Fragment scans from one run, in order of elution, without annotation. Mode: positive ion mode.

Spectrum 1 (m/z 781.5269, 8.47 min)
781.5261   1.00

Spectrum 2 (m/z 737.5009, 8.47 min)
736.4421   0.01 | 737.5014   1.00

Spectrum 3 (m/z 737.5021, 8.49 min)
133.0842   0.01 | 737.5018   1.00

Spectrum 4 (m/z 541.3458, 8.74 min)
123.1146   0.02 | 133.0849   0.04 | 144.0797   0.04 | 177.1145   0.04 | 188.1037   0.03 | 221.1367   0.04 | 283.2635   0.03 | 289.1586   0.02 | 333.1865   0.06 | 340.3191   0.06 | 377.2137   0.03 | 538.8376   0.03 | 539.3367   0.02 | 541.3445   1.00

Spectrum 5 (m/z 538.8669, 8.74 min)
124.0825   0.25 | 133.0862   0.87 | 134.0873   0.39 | 144.0758   0.76 | 166.0897   0.52 | 177.1121   0.85 | 221.1383   0.55 | 283.2633   0.26 | 289.1592   0.23 | 333.1862   1.00 | 340.3205   0.41 | 377.2138   0.34 | 413.2802   0.24 | 525.2744   0.28

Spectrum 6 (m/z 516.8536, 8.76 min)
133.0859   1.00 | 144.0766   0.69 | 146.0910   0.16 | 166.0886   0.32 | 177.1128   0.44 | 178.1186   0.29 | 199.0941   0.19 | 221.1377   0.31 | 289.1644   0.33 | 333.1881   0.33 | 375.2105   0.25 | 377.2144   0.30 | 419.2196   0.16 | 421.2450   0.27

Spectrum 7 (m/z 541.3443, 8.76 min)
133.0845   0.04 | 144.0761   0.04 | 166.0908   0.05 | 177.1090   0.06 | 221.1380   0.03 | 333.1862   0.04 | 377.2157   0.05 | 399.2720   0.03 | 538.8303   0.03 | 541.3441   1.00

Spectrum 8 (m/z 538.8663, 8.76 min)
102.0663   0.27 | 133.0858   1.00 | 144.0767   0.49 | 155.0979   0.34 | 177.1114   0.48 | 221.1402   0.37 | 289.1606   0.30 | 333.1856   0.45 | 340.3148   0.54 | 375.1935   0.43 | 377.2127   0.42 | 481.2589   0.43

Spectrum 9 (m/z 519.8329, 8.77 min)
133.0839   0.07 | 144.0776   0.03 | 162.9896   0.05 | 166.0876   0.03 | 177.1132   0.06 | 180.9989   0.03 | 333.1862   0.06 | 334.1905   0.03 | 359.2075   0.04 | 377.2138   0.04 | 463.2612   0.03 | 481.2520   0.03 | 517.3688   0.48 | 519.8321   1.00

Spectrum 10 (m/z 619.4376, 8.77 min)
105.0707   0.03 | 619.4377   1.00

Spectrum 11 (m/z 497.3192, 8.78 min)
133.0851   0.08 | 144.0765   0.06 | 166.0889   0.02 | 177.1113   0.05 | 221.1404   0.02 | 333.1876   0.04 | 377.2135   0.04 | 378.2244   0.02 | 399.2667   0.02 | 427.2132   0.02 | 435.2220   0.02 | 481.2674   0.03 | 494.3168   0.02 | 497.3194   1.00

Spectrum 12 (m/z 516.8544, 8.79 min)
102.0646   0.33 | 133.0874   1.00 | 144.0749   0.79 | 166.0894   0.34 | 177.1112   1.00 | 188.1090   0.31 | 221.1345   0.44 | 289.1604   0.37 | 333.1871   0.50 | 375.1970   0.28 | 419.2287   0.36 | 463.2503   0.39

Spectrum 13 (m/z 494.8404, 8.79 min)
102.0651   0.26 | 133.0861   0.83 | 134.0862   0.24 | 144.0760   0.59 | 166.0894   0.38 | 177.1120   1.00 | 183.2140   0.25 | 221.1328   0.28 | 289.1598   0.36 | 333.1884   0.39 | 334.1915   0.25 | 375.1979   0.22 | 377.2117   0.52 | 413.2906   0.25

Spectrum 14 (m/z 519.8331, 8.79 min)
160.9786   0.06 | 166.0891   0.07 | 289.1629   0.08 | 333.1819   0.09 | 357.2138   0.07 | 377.2114   0.06 | 378.2226   0.06 | 517.3719   0.60 | 519.8333   1.00

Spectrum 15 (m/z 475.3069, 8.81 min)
133.0870   0.06 | 144.0778   0.02 | 166.0892   0.03 | 177.1131   0.06 | 289.1611   0.02 | 333.1889   0.05 | 375.1981   0.02 | 377.2120   0.05 | 378.2197   0.02 | 463.2539   0.03 | 472.2995   0.03 | 472.8062   0.03 | 473.3443   0.24 | 475.3059   1.00

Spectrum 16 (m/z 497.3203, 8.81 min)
133.0869   0.07 | 144.0780   0.04 | 166.0921   0.02 | 177.1151   0.07 | 221.1364   0.02 | 254.1410   0.02 | 333.1855   0.03 | 375.1945   0.03 | 377.2124   0.04 | 481.2617   0.05 | 494.3087   0.03 | 494.8195   0.03 | 497.3186   1.00

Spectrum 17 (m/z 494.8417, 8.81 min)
133.0864   1.00 | 144.0768   0.73 | 166.0923   0.59 | 175.0984   0.40 | 177.1139   0.84 | 221.1388   0.38 | 289.1623   0.71 | 331.1802   0.37 | 333.1900   0.95 | 375.2006   0.37 | 377.2147   0.82 | 427.2083   0.35 | 481.2641   0.34

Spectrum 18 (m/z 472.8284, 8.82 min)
102.0697   0.18 | 133.0856   1.00 | 144.0775   0.96 | 166.0885   0.42 | 177.1107   0.91 | 233.0684   0.21 | 289.1595   0.38 | 331.1740   0.25 | 333.1902   0.74 | 375.1932   0.20 | 377.2149   0.59 | 385.2589   0.18 | 437.2294   0.21 | 463.2518   0.18

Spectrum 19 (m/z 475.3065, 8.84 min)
133.0856   0.09 | 144.0760   0.04 | 177.1149   0.04 | 221.1381   0.03 | 289.1657   0.05 | 333.1873   0.05 | 377.2215   0.03 | 393.2024   0.03 | 437.2387   0.02 | 472.2975   0.03 | 472.8005   0.03 | 473.3448   0.20 | 475.3046   1.00

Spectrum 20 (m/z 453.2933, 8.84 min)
133.0855   0.06 | 144.0772   0.03 | 166.0865   0.02 | 177.1124   0.03 | 221.1395   0.02 | 289.1608   0.05 | 331.1755   0.02 | 333.1894   0.04 | 375.1975   0.03 | 377.2149   0.05 | 437.2367   0.04 | 450.2839   0.04 | 450.7856   0.07 | 453.2934   1.00

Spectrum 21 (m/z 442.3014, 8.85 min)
133.0874   1.00 | 166.0854   0.68 | 177.1117   0.72 | 289.1628   0.69 | 309.2771   0.66 | 419.2278   0.59 | 421.2509   0.55

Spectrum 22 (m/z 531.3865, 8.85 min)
531.3868   1.00

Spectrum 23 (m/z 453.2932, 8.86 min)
133.0853   0.10 | 144.0772   0.05 | 177.1113   0.10 | 289.1614   0.07 | 333.1894   0.06 | 334.1891   0.07 | 367.1021   0.05 | 377.2082   0.10 | 450.2847   0.06 | 450.7862   0.12 | 451.2910   0.06 | 453.2939   1.00

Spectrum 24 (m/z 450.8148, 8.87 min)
133.0845   0.47 | 144.0775   0.55 | 177.1107   0.32 | 289.1663   0.52 | 333.1880   0.37 | 367.1058   0.43 | 369.2992   1.00 | 370.3047   0.45 | 375.2008   0.30 | 377.2178   0.47

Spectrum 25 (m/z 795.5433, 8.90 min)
795.5444   1.00

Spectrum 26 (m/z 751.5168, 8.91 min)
748.5685   0.01 | 751.5172   1.00

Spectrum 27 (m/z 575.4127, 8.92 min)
575.3351   0.02 | 575.4128   1.00

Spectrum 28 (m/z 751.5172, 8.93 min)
751.2576   0.01 | 751.5157   1.00

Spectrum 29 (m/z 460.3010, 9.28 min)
333.1883   0.07 | 460.2989   1.00

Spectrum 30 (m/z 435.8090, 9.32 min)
133.0846   1.00

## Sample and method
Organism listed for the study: Homo sapiens
Mass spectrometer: maXis
Material: child mattress dust
Health: no asthma
Data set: Mattress Dust
Keywords: asthma
Repository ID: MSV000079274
